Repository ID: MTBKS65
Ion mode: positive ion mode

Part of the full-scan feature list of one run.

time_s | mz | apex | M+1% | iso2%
2504 | 345.282 | 1.1e4 | - | -
2504 | 338.348 | 8.4e3 | - | -
2504 | 1140.572 | 7.0e3 | - | -
2508 | 381.035 | 3.9e4 | - | -
2508 | 812.420 | 1.4e4 | - | -
2509 | 383.367 | 1.9e4 | - | -
2509 | 562.342 | 1.1e4 | - | -
2509 | 779.562 | 8.1e3 | - | -
2511 | 496.347 | 3.0e4 | - | -
2511 | 496.323 | 2.9e4 | - | -
2511 | 224.185 | 1.1e4 | - | -
2511 | 223.594 | 1.1e4 | - | -
2511 | 118.092 | 9.3e3 | - | -
2511 | 235.185 | 8.6e3 | - | -
2513 | 309.997 | 2.1e4 | - | -
2515 | 380.022 | 2.7e4 | - | -
2515 | 380.040 | 1.8e4 | - | -
2515 | 1139.568 | 8.2e3 | - | -
2515 | 610.211 | 8.1e3 | - | -
2515 | 469.363 | 6.5e3 | - | -
2516 | 266.232 | 3.8e4 | - | -
2516 | 405.447 | 1.0e4 | - | -
2520 | 561.826 | 6.7e3 | - | -
2521 | 382.029 | 3.0e4 | - | -
2521 | 308.000 | 2.7e4 | - | -
2521 | 249.206 | 2.1e4 | - | -
2521 | 609.237 | 7.1e3 | - | -
2523 | 381.035 | 3.6e4 | - | -
2523 | 726.345 | 1.9e4 | - | -
2523 | 540.622 | 8.4e3 | - | -
2525 | 339.344 | 3.1e4 | - | -
2525 | 341.250 | 1.4e4 | - | -
2525 | 1118.760 | 9.3e3 | - | -
2527 | 189.018 | 1.6e4 | - | -
2527 | 389.112 | 1.3e4 | - | -
2527 | 117.591 | 7.5e3 | - | -
2529 | 540.939 | 1.3e4 | - | -
2529 | 304.646 | 8.4e3 | - | -
2530 | 308.000 | 2.6e4 | - | -
2530 | 117.589 | 1.5e4 | - | -
2530 | 1125.604 | 9.5e3 | - | -
2532 | 381.035 | 3.9e4 | - | -
2532 | 541.281 | 3.8e4 | - | -
2532 | 339.344 | 2.7e4 | - | -
2532 | 188.020 | 2.1e4 | - | -
2532 | 376.287 | 7.7e3 | - | -
2532 | 405.209 | 7.1e3 | - | -
2534 | 1121.731 | 1.6e4 | - | -
2534 | 189.016 | 1.2e4 | - | -
2534 | 633.375 | 1.1e4 | - | -
2534 | 587.334 | 9.8e3 | - | -
2536 | 309.997 | 2.4e4 | - | -
2536 | 811.904 | 1.2e4 | - | -
2536 | 1125.617 | 1.1e4 | - | -
2536 | 541.260 | 6.2e3 | - | -
2538 | 189.015 | 1.7e4 | - | -
2538 | 223.590 | 1.4e4 | - | -
2538 | 1125.725 | 8.1e3 | - | -
2539 | 359.752 | 1.3e4 | - | -
2539 | 198.185 | 1.0e4 | - | -
2541 | 818.913 | 2.0e4 | - | -
2541 | 726.376 | 1.3e4 | - | -
2541 | 480.293 | 1.0e4 | - | -
2543 | 327.271 | 2.2e4 | - | -
2543 | 377.047 | 1.1e4 | - | -
2543 | 376.051 | 7.2e3 | - | -
2545 | 235.036 | 1.7e4 | - | -
2545 | 117.589 | 1.5e4 | - | -
2545 | 379.043 | 1.2e4 | - | -
2545 | 811.439 | 9.7e3 | - | -
2545 | 779.525 | 8.1e3 | - | -
2545 | 266.227 | 6.9e3 | - | -
2547 | 308.000 | 3.0e4 | - | -
2547 | 253.086 | 1.6e4 | - | -
2547 | 555.174 | 1.1e4 | - | -
2548 | 266.232 | 3.5e4 | - | -
2548 | 304.645 | 9.5e3 | - | -
2548 | 117.591 | 7.8e3 | - | -
2548 | 338.345 | 7.2e3 | - | -
2550 | 1125.605 | 8.4e3 | - | -
2550 | 810.956 | 8.0e3 | - | -
2552 | 381.035 | 3.9e4 | - | -
2552 | 309.997 | 2.4e4 | - | -
2552 | 405.196 | 1.2e4 | - | -
2552 | 304.646 | 9.9e3 | - | -
2554 | 480.156 | 1.8e4 | - | -
2554 | 612.207 | 1.3e4 | - | -
2556 | 1139.573 | 8.5e3 | - | -
2557 | 541.281 | 3.8e4 | - | -
2557 | 339.345 | 2.2e4 | - | -
2557 | 1104.704 | 1.5e4 | - | -
2557 | 389.111 | 1.0e4 | - | -
2557 | 1101.765 | 9.0e3 | - | -
2557 | 311.994 | 8.4e3 | - | -
2559 | 188.017 | 2.2e4 | - | -
2559 | 726.376 | 1.4e4 | - | -
2559 | 1218.774 | 1.2e4 | - | -
2559 | 376.021 | 9.5e3 | - | -
2561 | 308.000 | 2.5e4 | - | -
2561 | 610.273 | 1.6e4 | - | -
2561 | 633.375 | 1.2e4 | - | -
2563 | 382.029 | 3.4e4 | - | -
2563 | 345.281 | 1.3e4 | - | -
2563 | 541.614 | 1.0e4 | - | -
2563 | 540.622 | 8.8e3 | - | -
2565 | 327.271 | 2.2e4 | - | -
2565 | 223.584 | 1.0e4 | - | -
2565 | 610.210 | 7.6e3 | - | -
2565 | 561.826 | 7.5e3 | - | -
2567 | 266.232 | 3.2e4 | - | -
2567 | 470.356 | 2.3e4 | - | -
2567 | 611.264 | 7.8e3 | - | -
2568 | 309.997 | 2.1e4 | - | -
2568 | 1118.762 | 1.2e4 | - | -
2568 | 378.019 | 1.0e4 | - | -
2568 | 378.049 | 9.5e3 | - | -
2568 | 405.447 | 8.9e3 | - | -
2570 | 449.266 | 2.6e4 | - | -
2570 | 308.000 | 2.2e4 | - | -
2570 | 810.954 | 1.0e4 | - | -
2572 | 379.029 | 1.5e4 | - | -
2572 | 381.025 | 9.2e3 | - | -
2572 | 338.346 | 5.7e3 | - | -
2574 | 188.017 | 2.3e4 | - | -
2574 | 541.615 | 1.3e4 | - | -
2574 | 562.344 | 1.2e4 | - | -
2576 | 726.346 | 2.0e4 | - | -
2576 | 1495.746 | 1.6e4 | - | -
2576 | 629.194 | 7.5e3 | - | -
2576 | 550.836 | 7.0e3 | - | -
2576 | 235.185 | 6.8e3 | - | -
2576 | 522.337 | 6.2e3 | - | -
2577 | 308.000 | 2.5e4 | - | -
2577 | 249.206 | 2.0e4 | - | -
2577 | 551.330 | 1.0e4 | - | -
2577 | 405.209 | 9.1e3 | - | -
2577 | 143.118 | 6.9e3 | - | -
2581 | 382.029 | 2.9e4 | - | -
2581 | 188.020 | 2.0e4 | - | -
2581 | 468.308 | 1.1e4 | - | -
2583 | 266.232 | 3.5e4 | - | -
2583 | 376.021 | 1.1e4 | - | -
2583 | 378.048 | 7.6e3 | - | -
2585 | 309.997 | 2.2e4 | - | -
2585 | 812.419 | 1.5e4 | - | -
2585 | 1125.603 | 1.0e4 | - | -
2586 | 551.853 | 2.4e4 | - | -
2586 | 493.117 | 1.6e4 | - | -
2586 | 779.435 | 8.2e3 | - | -
2588 | 327.271 | 2.3e4 | - | -
2588 | 379.046 | 8.3e3 | - | -
2588 | 381.041 | 5.7e3 | - | -
2590 | 811.402 | 2.9e4 | 58 | -
2590 | 391.284 | 1.2e4 | - | -
2590 | 1125.723 | 7.9e3 | - | -
2592 | 610.274 | 1.7e4 | - | -
2592 | 981.973 | 1.2e4 | - | -
2592 | 1105.664 | 8.1e3 | - | -
2592 | 381.027 | 6.8e3 | - | -
2594 | 188.019 | 2.3e4 | - | -
2594 | 345.282 | 1.7e4 | - | -
2597 | 382.029 | 3.3e4 | - | -
2597 | 380.039 | 2.2e4 | - | -
2597 | 117.589 | 1.6e4 | - | -
2599 | 381.035 | 3.5e4 | 20 | -
2599 | 327.271 | 1.8e4 | - | -
2599 | 189.015 | 1.5e4 | - | -
2599 | 253.086 | 1.1e4 | - | -
2599 | 685.334 | 1.0e4 | - | -
2599 | 464.130 | 9.2e3 | - | -
2599 | 1102.768 | 5.8e3 | - | -
2601 | 376.022 | 1.2e4 | - | -
2603 | 810.453 | 1.1e4 | - | -
2603 | 475.297 | 9.5e3 | - | -
2604 | 338.341 | 3.1e4 | - | -
2606 | 539.622 | 1.1e4 | - | -
2608 | 383.367 | 2.0e4 | - | -
2608 | 562.320 | 9.0e3 | - | -
2608 | 223.585 | 8.4e3 | - | -
2608 | 811.440 | 6.9e3 | - | -
2608 | 224.185 | 6.6e3 | - | -
2610 | 266.232 | 3.4e4 | - | -
2610 | 608.267 | 5.3e3 | - | -
2612 | 308.000 | 2.7e4 | - | -
2612 | 540.603 | 1.2e4 | - | -
2612 | 377.046 | 9.8e3 | - | -
2613 | 811.919 | 2.9e4 | - | -
2613 | 382.029 | 2.9e4 | - | -
2613 | 633.377 | 8.3e3 | - | -
2613 | 559.342 | 6.6e3 | - | -
2613 | 117.591 | 5.8e3 | - | -
2615 | 327.271 | 2.2e4 | - | -
2615 | 235.185 | 1.2e4 | - | -
2615 | 540.622 | 8.1e3 | - | -
2615 | 611.264 | 6.3e3 | - | -
2617 | 612.289 | 1.0e4 | - | -
2617 | 237.187 | 9.0e3 | - | -
2619 | 510.355 | 1.7e4 | - | -
2619 | 341.250 | 1.3e4 | - | -
2619 | 224.185 | 1.1e4 | - | -
